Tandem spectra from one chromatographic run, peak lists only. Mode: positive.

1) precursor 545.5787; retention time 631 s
124.0858 500
130.1562 477
150.1233 522
239.1857 433
270.9753 444
271.1260 544
320.1664 477
335.2618 599
377.1314 444
402.3035 444
475.0005 577
481.2663 500
500.4017 566
521.2817 433
542.3303 599
542.4473 555
543.3071 500
543.3685 999

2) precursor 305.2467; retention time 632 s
231.0856 694
256.7713 999
263.2008 779
288.1545 593
303.0679 542
303.1125 779
303.1389 982
303.1732 661

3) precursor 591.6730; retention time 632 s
111.0425 97
139.0689 96
171.0604 91
173.0772 326
211.0555 92
251.0168 81
251.1650 94
261.2234 132
262.8996 86
286.9095 86
313.2687 239
335.2554 175
427.2773 82
463.3004 109
525.2913 264
573.4856 135
574.4910 94
589.4420 999

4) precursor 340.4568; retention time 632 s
113.1280 684
121.9937 684
133.0233 740
134.9997 888
142.9415 962
177.0683 906
184.8977 999
239.8544 814
255.1128 666
295.1444 684
324.2603 740
338.1653 703
338.3410 647

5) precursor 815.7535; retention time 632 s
173.1267 251
200.9480 300
316.3298 241
332.1729 246
345.1127 290
388.1824 256
399.1992 261
441.2969 285
456.3115 241
460.1706 408
498.3148 335
519.3629 335
682.4171 487
683.4169 999
684.4255 492
811.5450 679
812.5488 492
813.5412 369

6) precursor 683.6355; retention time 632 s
144.1000 252
147.0795 278
189.9454 234
265.1380 345
297.1750 221
313.1844 243
348.2099 212
355.2254 234
381.8652 194
412.2550 212
463.2404 230
473.2728 208
529.3688 203
608.2360 194
613.3284 327
663.4813 208
680.3783 239
681.4487 999

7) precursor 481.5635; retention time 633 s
129.9886 28
189.0525 21
297.8272 26
313.2726 25
314.2771 22
315.1631 22
333.1928 33
357.9497 21
439.2719 36
441.2977 999
441.3759 28
441.4145 36
441.8243 23
442.2996 174
443.1129 23
443.2996 58
467.3703 22
479.2917 33

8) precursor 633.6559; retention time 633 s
98.0362 280
108.0540 360
174.0837 314
184.8897 280
226.9504 394
251.1746 280
284.2619 320
347.2713 291
362.9288 999
430.9159 657
430.9583 354
441.2956 291
561.2783 428
569.3108 371
598.3930 297
631.3195 388
631.4453 342
631.4927 554

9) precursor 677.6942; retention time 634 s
150.1310 595
186.0948 550
200.9548 572
213.1711 505
223.1305 516
257.0987 999
262.1174 774
285.1832 505
457.8346 572
469.2788 617
473.1128 819
477.8074 516
510.3102 629
550.7266 561
613.3419 741
674.4709 797
675.3759 539
675.4807 595

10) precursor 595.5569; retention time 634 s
98.9644 558
127.0516 546
150.0896 488
150.1359 511
175.0802 674
185.8840 604
226.9473 999
274.2285 535
294.9360 523
314.2701 511
390.2907 511
460.2348 535
525.2886 593
526.2914 662
563.3642 500
592.4064 511
593.2058 511
593.3657 709

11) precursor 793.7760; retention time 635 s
203.1781 345
233.1472 303
261.2195 369
263.2301 315
268.9655 303
291.2356 333
376.2471 518
397.2203 303
441.2936 880
497.3081 964
498.3082 999
537.2977 416
625.8969 339
640.3713 303
728.4673 547
791.4277 404
791.5261 857
791.6621 464

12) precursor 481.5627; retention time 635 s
249.1730 24
255.3037 24
261.1326 31
304.1654 26
413.0759 25
413.1851 24
437.3517 27
439.2820 46
441.2976 999
442.2979 368
442.4098 27
443.3038 71
444.3118 24
459.3219 26
463.3907 24
478.3645 26
479.2339 31
479.3311 25

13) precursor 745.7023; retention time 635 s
158.9587 480
185.0413 471
192.1844 432
200.9528 999
226.9540 932
244.1386 432
294.9464 538
306.3104 442
329.2421 586
330.1599 519
430.9133 615
441.2999 605
467.2614 788
489.3636 451
681.4017 528
743.4902 577
743.5415 663
743.5966 490

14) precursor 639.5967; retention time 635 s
175.1092 551
223.1365 439
226.9499 906
227.0742 607
283.2656 709
331.1766 439
441.3431 439
514.8069 448
515.9000 448
553.2888 999
562.2929 728
569.3216 513
570.3181 663
588.3745 439
606.3928 448
637.3730 719
637.4708 504
637.5496 532

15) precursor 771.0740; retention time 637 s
158.9638 562
171.1196 186
177.1058 182
220.9369 204
226.9509 999
362.9263 215
385.2057 215
430.9057 310
431.9264 346
441.2968 288
494.2809 226
498.8912 295
566.8824 598
634.8792 416
702.8547 252
729.9354 197
739.9473 208
767.4622 237

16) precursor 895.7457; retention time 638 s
226.9506 396
269.1159 391
270.9817 574
441.3012 435
474.3590 920
475.3656 554
511.1570 460
583.2543 999
655.2706 594
669.2831 470
711.3408 396
712.3398 401
765.3845 396
766.3813 445
795.3907 515
806.3865 371
807.3892 618
877.4678 366

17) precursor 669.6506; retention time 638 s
191.1130 446
229.1391 474
255.1514 338
257.2088 338
265.9589 338
283.2633 395
284.9350 438
285.2459 330
311.2920 999
312.2999 395
362.9292 575
469.2757 697
470.2805 568
484.2801 367
534.9376 345
666.3661 352
667.4042 999
667.4592 403

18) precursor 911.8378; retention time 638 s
163.0693 315
197.9762 351
205.0033 309
321.2260 406
362.9290 509
441.2940 860
456.3463 309
493.1823 345
494.5649 539
631.3272 999
632.3322 339
683.3595 369
710.8265 321
749.5284 939
750.5305 672
909.5210 309
909.5849 454
909.6384 303

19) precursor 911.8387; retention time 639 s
97.0262 162
226.9497 248
347.0984 162
430.9121 151
441.2993 173
491.3236 205
493.2845 155
494.5630 211
495.5619 153
498.8927 151
631.3244 999
633.3296 151
683.3623 383
684.3492 148
749.5247 238
750.5058 259
909.5544 155
909.8478 148

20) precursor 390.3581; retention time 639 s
131.0685 482
134.0905 505
149.0262 471
151.0957 471
154.9007 617
197.8752 561
252.8805 437
253.1590 505
253.8750 516
256.0514 494
278.0675 494
331.1621 415
364.2226 415
371.1553 426
371.2301 999
387.1915 516
388.2141 808
388.2925 404

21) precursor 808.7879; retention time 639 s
114.0931 48
132.9936 60
309.9849 46
331.1584 50
388.8495 73
390.1729 53
390.2419 999
391.2418 279
392.2433 176
393.2408 63
393.7104 51
441.2968 349
442.2974 277
443.2946 56
498.9110 49
613.4543 47
669.4532 86
721.4526 65

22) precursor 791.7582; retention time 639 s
184.0681 147
185.0467 156
239.2400 156
255.0939 150
313.2727 176
317.2094 485
351.2602 282
390.2372 150
441.2964 999
441.4141 153
442.3021 241
447.9135 153
469.9458 217
497.3068 975
498.3109 191
535.2878 538
592.8232 153
597.4590 165

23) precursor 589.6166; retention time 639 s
111.0405 140
112.0513 221
147.1135 153
171.0654 137
173.0779 999
174.0812 140
186.0876 166
321.2648 156
337.1698 153
389.2891 140
460.3032 143
524.3360 143
525.2912 413
546.3989 150
547.3952 224
554.8812 163
565.6668 150
586.8309 153

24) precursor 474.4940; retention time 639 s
116.0697 511
117.0580 702
215.0841 500
249.1573 666
270.9808 511
283.1268 500
329.1774 666
337.1162 535
362.1786 666
380.8823 630
397.3274 559
429.1841 607
441.2534 654
458.5162 571
459.2744 654
471.3933 535
472.1043 999
472.2918 571

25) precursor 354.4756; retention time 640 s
125.0989 672
135.0021 411
144.1360 420
213.2031 429
232.1305 373
237.1351 327
284.2928 999
285.3044 345
314.2032 532
336.2486 383
338.3376 327
352.2375 420

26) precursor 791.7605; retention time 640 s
180.1453 140
313.2726 207
317.2086 418
371.1749 104
376.2461 119
441.2987 360
442.3036 103
497.3099 999
498.3088 395
499.3359 101
535.2857 342
536.2914 157
727.4458 128
787.5461 104
788.4255 111
789.4575 177
789.5119 140
789.6024 101

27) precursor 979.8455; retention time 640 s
158.9664 62
164.9014 69
226.9507 87
347.1023 63
362.9247 59
441.2945 87
497.3371 69
639.2244 63
795.3608 56
909.8368 54
911.5717 999
912.5764 554
913.5865 251
914.5743 109
933.5434 99
937.5822 61
975.6138 56
976.5276 57

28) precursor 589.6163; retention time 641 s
97.1028 486
171.0623 398
171.1143 398
173.0753 999
189.0691 424
215.0907 451
383.2319 548
390.2991 451
434.2657 442
446.3320 433
464.3040 592
473.7499 451
477.2384 460
503.2297 424
525.2847 654
554.8865 416
587.4302 548
587.4734 778

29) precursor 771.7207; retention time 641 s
135.1179 241
158.9614 496
179.1432 496
226.9482 713
277.2169 308
313.2739 730
314.2802 521
351.2526 486
362.9279 444
410.8671 220
430.9260 318
441.3000 367
498.8992 391
589.4803 999
590.4878 255
591.4934 353
702.8688 238
769.9795 244

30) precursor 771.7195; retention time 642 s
159.1120 268
161.1566 292
177.0978 268
179.1427 434
216.9240 278
226.9505 999
259.1336 302
277.2148 375
313.2756 390
314.2720 395
362.9269 356
430.9115 541
498.9013 302
589.4833 453
590.4876 385
607.4909 292
769.4731 322
769.5624 507

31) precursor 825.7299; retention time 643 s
214.1632 89
226.9549 87
315.1956 96
413.2646 130
430.9080 126
441.3026 172
442.2978 107
521.4547 111
533.2719 91
534.2726 94
561.4444 84
728.5648 96
789.5106 999
790.5182 576
791.5178 244
812.2850 97
822.6022 102
823.5715 105

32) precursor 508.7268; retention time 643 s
151.1154 109
151.1496 100
156.0745 117
160.1250 105
189.1704 92
197.1204 111
199.1707 90
200.1098 117
226.9516 92
227.9599 92
236.2415 90
240.2618 92
243.2970 113
256.2628 341
257.2662 100
282.3078 96
441.2980 999
442.3015 441

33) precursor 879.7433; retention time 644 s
135.0069 357
226.9501 793
232.1064 384
253.0864 350
265.9642 317
331.2022 317
339.2022 456
379.9203 350
430.9093 331
441.2965 582
455.3032 364
456.3143 331
458.2711 655
458.3536 529
459.3594 357
510.8781 344
583.2491 999
585.2404 489

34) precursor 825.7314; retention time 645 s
189.0881 126
226.9500 175
253.1811 130
259.2164 126
439.8727 123
441.2899 409
493.2800 137
521.4583 132
533.2640 388
720.4496 157
727.5461 148
728.5584 245
789.5103 999
790.5148 541
791.5100 292
792.5283 153
823.5441 265
823.5952 141

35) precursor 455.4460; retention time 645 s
133.1038 670
150.1335 526
160.1223 723
175.0144 657
204.1492 723
244.1448 578
245.0940 578
251.1588 578
302.2597 604
315.1597 631
320.8904 723
329.0832 684
329.1698 552
347.3566 644
389.2458 578
407.2527 618
453.2054 999
453.3002 907

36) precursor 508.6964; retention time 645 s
116.0504 63
130.0249 90
137.0956 77
171.0933 86
216.1506 93
226.9452 77
256.2666 145
256.2998 111
284.2938 69
307.2375 62
421.2200 73
438.2383 63
440.2400 62
441.2974 999
442.3028 262
476.8250 90
487.8065 65
506.3231 144

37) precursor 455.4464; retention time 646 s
123.0796 551
171.0021 608
176.0161 436
189.0254 413
190.0167 448
204.9802 448
209.1922 425
232.9739 494
253.8781 562
289.0878 482
302.0313 505
349.1909 482
352.2802 999
357.0317 425
381.2628 459
389.2457 540
393.1656 505
413.2564 517

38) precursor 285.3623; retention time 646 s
125.0900 76
131.1037 80
131.1208 80
133.1060 92
145.1225 220
157.1275 77
157.1624 72
187.1725 72
187.2102 92
189.1646 95
207.1711 80
215.0519 85
257.2472 999
257.2914 76
258.2496 294
259.2491 143
275.2591 301
283.1848 135

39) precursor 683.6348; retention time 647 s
158.9580 576
212.0656 517
213.1420 611
217.1697 458
256.9691 517
266.1694 576
279.1800 517
297.2746 494
309.2565 564
367.2362 576
390.2278 482
407.2766 494
419.2375 517
424.7393 611
598.4513 541
627.3510 494
681.3078 564
681.4603 999

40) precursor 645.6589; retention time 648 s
163.1200 608
217.0849 474
226.9477 474
262.1433 608
306.8923 464
312.1679 618
333.2032 773
334.2035 917
389.2354 484
438.3094 474
442.8712 999
471.0984 752
529.3922 608
624.4045 556
642.5233 804
642.9370 505
643.4093 752
643.4514 680

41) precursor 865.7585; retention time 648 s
242.9214 48
299.0698 103
441.2961 164
442.2980 106
467.1549 48
511.8181 65
519.2959 220
520.3015 146
521.2924 71
559.2798 119
566.8934 79
570.7512 53
607.4958 48
728.4674 49
797.5161 999
798.5218 509
799.5265 213
819.5087 109

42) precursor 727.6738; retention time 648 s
143.0321 504
171.0049 456
307.2236 776
308.2287 533
326.2307 446
362.2469 543
441.3045 999
460.9183 485
513.3497 620
524.8346 485
595.9135 533
680.9396 475
685.4246 882
685.4563 863
686.4323 465
695.9390 533
724.4236 718
725.4472 650

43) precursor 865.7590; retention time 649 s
226.9486 102
269.0726 41
315.1732 43
324.2025 41
441.2965 93
442.3042 215
443.2973 69
444.2954 74
455.3079 58
519.2892 141
521.2958 55
576.3304 44
797.5146 999
798.5136 437
799.5228 100
800.5219 65
801.0419 40
820.5075 74

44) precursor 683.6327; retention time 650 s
103.0759 805
158.9669 874
159.0688 666
192.9765 749
215.1800 625
267.1275 625
287.1417 638
313.2721 930
356.2383 638
429.0719 625
454.2984 625
485.3564 846
560.2787 680
618.5151 625
619.4804 680
620.3821 708
681.4589 888
681.5023 999

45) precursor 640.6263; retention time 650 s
101.0576 558
145.1024 571
155.1556 597
207.0991 597
269.1673 714
272.1856 662
283.2624 571
313.2052 571
313.2798 636
333.1991 882
376.1972 778
442.2982 584
507.4354 571
570.4385 960
571.3447 727
637.3870 921
638.4603 999
638.6771 792

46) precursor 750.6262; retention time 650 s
301.2081 40
317.2003 39
320.2375 54
321.1569 39
384.0839 41
441.2899 104
589.4784 40
653.3060 44
683.4280 63
693.3468 93
694.3455 98
709.3769 999
710.3829 393
711.3784 744
712.3766 241
713.3813 96
746.8417 94
748.0033 44

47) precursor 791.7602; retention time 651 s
174.9375 408
226.9468 544
305.2412 340
335.2532 605
441.2957 340
442.3078 340
497.3109 999
498.3058 802
519.2952 585
599.8087 367
613.3292 394
660.9656 408
703.4106 360
709.3894 367
722.4776 421
789.4311 517
789.4772 449
789.5453 394

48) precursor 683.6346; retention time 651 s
174.0859 347
197.1336 270
242.9268 265
246.0755 288
252.8987 276
260.1231 265
309.9804 265
333.1956 276
379.9109 364
456.2169 265
498.9071 306
512.1630 341
597.3088 294
599.4091 300
613.3342 453
619.4569 394
620.4211 282
681.4661 999

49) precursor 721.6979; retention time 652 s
226.9521 414
257.2089 506
306.1465 217
307.1814 209
307.2222 347
308.2305 217
337.2731 364
362.9347 368
441.2417 999
442.2444 347
447.8960 347
515.8906 238
521.3110 351
654.9292 213
718.8046 230
719.5291 251
719.8256 468
719.9740 293

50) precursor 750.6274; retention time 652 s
158.9611 63
226.9484 61
319.1864 38
430.9208 50
441.2910 55
447.9006 31
545.5461 33
577.8466 31
631.4336 39
693.3551 73
695.3387 74
709.3796 999
710.3846 418
711.3785 529
712.3759 193
713.3926 99
747.3915 31
748.4514 38

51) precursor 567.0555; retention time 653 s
90.9743 390
105.0695 247
130.1588 222
148.0900 201
158.9633 390
226.9510 851
267.8732 206
282.3130 251
283.0969 230
294.9390 526
362.9257 999
430.9102 777
521.0739 210
532.2570 222
564.6116 263
565.2835 218
565.3626 460
565.4337 243

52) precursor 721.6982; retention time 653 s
98.0325 155
158.9630 147
183.1750 233
226.9574 204
257.2115 356
307.2241 228
441.2445 999
456.8354 158
467.2740 305
495.2971 166
521.3134 410
522.3052 155
653.4547 190
685.4399 158
692.5948 147
718.8045 316
719.5416 212
719.8198 284

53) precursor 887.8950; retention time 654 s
226.9519 29
242.9279 27
315.1549 32
436.0050 23
455.3140 999
456.3165 331
457.2679 35
457.3183 60
536.2323 23
559.2443 22
591.2565 74
592.2623 31
608.2630 50
609.2695 168
610.2772 73
611.2766 27
721.5048 36
820.5805 26

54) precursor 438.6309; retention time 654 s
49.9439 718
183.1382 507
217.1057 549
254.8624 563
270.3087 563
302.1737 535
309.3201 619
315.1546 999
335.2196 521
351.1353 521
369.2187 507
371.1590 563
372.1571 535
372.2799 647
381.1742 563
402.2494 619
435.3040 633
436.2918 647

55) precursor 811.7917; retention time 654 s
156.0363 463
185.0443 433
201.0350 582
301.0894 999
315.1077 494
373.1100 726
385.1808 896
416.1682 484
423.2715 674
497.3080 906
498.3098 726
527.2846 525
569.3262 778
570.3251 582
583.3427 654
597.3615 706
611.3788 592
793.5434 963

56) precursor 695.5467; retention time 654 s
129.9888 129
214.1546 114
226.9474 164
257.2089 120
277.1860 118
425.8891 118
503.2337 306
504.2464 153
521.3248 123
549.2849 450
550.2906 185
593.2734 999
594.2771 232
595.2809 133
649.2978 228
650.3121 170
693.4100 127
693.4780 344

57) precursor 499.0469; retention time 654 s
175.0094 37
189.0118 43
226.8497 52
226.9515 266
228.9547 69
362.9229 125
403.4276 44
455.3117 999
456.3148 244
457.3545 65
476.9536 43
495.5683 54
496.2709 40
496.3321 51
497.2338 77
497.2730 47
497.3228 71
497.3984 41

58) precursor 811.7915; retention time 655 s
181.0479 267
185.0409 253
301.0868 999
313.2724 245
315.1024 210
373.1096 674
377.2619 335
378.2713 209
385.1811 629
457.2098 194
485.2344 227
497.3094 707
498.3106 194
527.2842 217
569.3269 712
570.3328 250
793.5455 245
794.5458 187

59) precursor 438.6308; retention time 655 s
140.0684 830
214.2503 754
232.0885 716
245.0602 660
315.1555 641
350.6993 660
364.2765 905
367.1189 678
370.8647 886
371.1629 999
390.1697 886
436.2862 810
436.5331 678
437.0368 584

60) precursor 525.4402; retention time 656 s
109.0244 205
137.1355 222
184.8928 331
206.1589 214
272.1998 231
285.2645 209
300.9886 209
320.8567 445
331.2605 231
347.3239 227
455.3112 999
456.3183 720
457.3156 231
483.2258 227
506.3640 209
522.5567 283
522.5992 724
523.5887 576

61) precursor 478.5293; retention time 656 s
127.1461 216
128.1555 196
141.1664 424
150.0241 248
167.0317 188
204.9892 184
289.1763 220
293.1742 184
298.3466 168
308.1928 168
398.1654 248
414.8215 168
433.3301 527
434.3358 451
436.3543 200
441.2955 999
475.2674 168
475.3174 236

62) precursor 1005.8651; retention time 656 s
226.9481 53
331.1447 35
497.3110 31
574.4666 32
659.3546 100
660.3421 61
661.3682 43
681.3435 66
682.3312 44
699.3536 41
899.5377 38
937.5867 999
938.5876 694
939.4243 35
939.5876 297
940.5998 66
959.5679 32
1003.5048 31

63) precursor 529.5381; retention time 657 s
130.1591 255
143.0799 250
158.9615 250
165.0575 284
173.0853 261
199.0221 437
217.0149 250
234.2062 301
253.1526 505
363.1609 329
393.2100 318
413.3680 267
455.3141 551
496.8275 284
508.4708 267
526.2937 999
527.2827 431
527.3469 460

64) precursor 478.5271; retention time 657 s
149.0202 553
150.0315 234
215.1284 266
264.0836 234
275.1592 303
289.1718 298
290.1924 255
293.1814 244
297.0798 223
307.1927 239
315.1004 218
433.3281 675
434.3279 244
441.2946 999
443.3025 223
446.2736 223
449.2505 229
476.3222 367

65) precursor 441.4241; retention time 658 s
150.0657 38
189.1215 38
238.9287 45
248.0412 40
275.1051 42
297.2551 43
346.4276 42
374.2989 38
379.7194 58
382.8277 38
393.7827 42
399.2576 46
436.6625 50
438.2403 184
438.5016 873
439.2368 113
439.3394 42
439.5070 999

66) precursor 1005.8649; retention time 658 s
226.9497 71
243.0772 53
286.1157 39
325.9155 45
369.2307 37
430.9170 49
555.4034 40
659.3574 55
660.3641 47
700.0151 40
775.5284 59
836.5610 50
917.5917 37
937.4867 50
937.5873 999
938.5863 727
939.5908 173
940.5953 72

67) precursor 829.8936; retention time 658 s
193.2097 271
226.9480 399
269.1719 266
313.2726 390
313.3089 342
351.9641 295
371.1603 257
399.2083 342
438.5064 262
473.3184 409
507.4028 438
579.3206 594
691.9468 266
727.5458 999
737.4771 290
773.5082 347
781.8568 257
827.6378 276

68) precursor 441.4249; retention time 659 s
186.8844 33
193.1573 40
197.9936 35
217.1032 33
230.1136 34
253.1093 40
275.1200 35
306.8864 46
315.1526 71
361.2907 35
374.2452 34
395.3680 52
438.2404 65
438.5033 999
439.2330 42
439.2988 35
439.3391 57
439.5077 961

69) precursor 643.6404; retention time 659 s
105.1046 303
200.9556 260
257.2414 213
313.2740 208
331.1908 587
331.2394 213
332.1966 303
379.9252 298
383.9695 213
441.2862 313
451.2990 251
479.3372 208
494.3609 223
604.4171 232
640.4079 999
640.5908 384
640.9420 748
641.4241 265

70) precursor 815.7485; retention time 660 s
109.1036 127
226.9539 127
228.9620 169
239.1811 125
270.8625 144
380.9265 133
455.3153 127
458.2581 127
497.3062 127
498.3124 252
574.0527 152
583.8708 205
679.9403 136
681.4189 393
682.4196 343
683.4171 246
811.5547 999
812.5565 581

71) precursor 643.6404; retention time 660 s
170.0987 140
226.9514 182
331.1894 224
348.2513 170
375.2200 150
438.9988 143
455.3161 148
476.3521 248
557.3795 246
558.3856 157
625.4347 155
639.4053 219
640.4113 999
640.5840 234
640.9339 239
641.3646 268
641.4155 428
641.9662 143

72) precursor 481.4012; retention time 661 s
127.1464 331
128.0365 206
133.0837 206
149.0224 428
151.0303 312
175.1100 264
242.2499 211
262.1057 206
275.1664 211
276.1707 250
321.8514 206
329.1786 235
413.2840 206
433.3263 221
441.2953 999
442.3008 346
478.4144 317
481.3960 206

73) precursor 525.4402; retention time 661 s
130.1594 173
133.0860 173
163.1613 219
182.8965 142
184.8824 203
197.1630 145
227.1952 142
324.3264 157
339.1374 145
374.6729 148
388.8605 151
440.1753 151
455.3115 999
455.9781 176
456.3183 518
457.3294 160
464.5543 157
522.5938 965

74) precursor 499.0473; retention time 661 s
152.0689 79
158.9620 159
226.9503 580
227.9554 62
228.9682 79
362.9277 279
411.2679 58
431.3535 62
455.3126 999
456.3136 721
457.3117 149
458.3225 91
459.3367 66
496.3310 108
496.3619 87
497.0637 65
497.2624 91
497.3711 95

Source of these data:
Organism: Cyanobacteria
Mass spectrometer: maXis
Preparation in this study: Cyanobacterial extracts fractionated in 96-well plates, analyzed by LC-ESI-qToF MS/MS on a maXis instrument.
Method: LC-ESI-qToF MS/MS, maXis
Study: Cyanobacteria
Accession: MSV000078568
